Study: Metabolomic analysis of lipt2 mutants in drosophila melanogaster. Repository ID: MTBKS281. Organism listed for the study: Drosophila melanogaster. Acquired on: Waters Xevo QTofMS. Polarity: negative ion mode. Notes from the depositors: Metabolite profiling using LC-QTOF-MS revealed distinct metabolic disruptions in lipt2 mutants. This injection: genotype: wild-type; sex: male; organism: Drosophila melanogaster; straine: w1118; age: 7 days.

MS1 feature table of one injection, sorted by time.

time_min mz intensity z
14.64 94.924 1.4e1 -
14.64 87.045 1.3e1 -
14.64 495.096 6.0e0 -
14.65 98.943 6.1e0 -
14.65 199.812 5.1e0 -
14.66 686.483 9.1e0 -
14.66 117.020 5.4e0 -
14.66 114.058 5.0e0 -
14.67 87.005 8.1e0 -
14.69 194.089 2.6e1 -
14.69 202.091 2.2e1 -
14.69 201.149 2.2e1 -
14.69 525.106 1.9e1 -
14.69 241.062 1.3e1 -
14.69 92.931 1.2e1 -
14.69 132.942 8.0e0 -
14.70 257.176 3.1e1 -
14.70 324.183 2.3e1 -
14.70 137.037 1.2e1 -
14.70 143.035 8.0e0 -
14.70 477.250 7.6e0 -
14.70 142.024 7.1e0 -
14.71 589.125 2.5e1 -
14.71 119.037 2.3e1 -
14.72 182.990 2.9e1 -
14.72 155.107 2.2e1 -
14.73 343.234 3.0e1 -
14.73 451.158 1.6e1 -
14.73 227.166 1.4e1 -
14.74 431.263 2.0e1 -
14.74 255.162 9.5e0 -
14.74 165.025 8.7e0 -
14.74 152.874 6.1e0 -
14.76 298.212 1.2e1 -
14.76 395.062 1.1e1 -
14.76 609.132 8.1e0 -
14.77 169.121 2.4e1 -
14.77 340.208 2.0e1 -
14.79 541.278 2.9e1 -
14.80 181.073 2.3e1 -
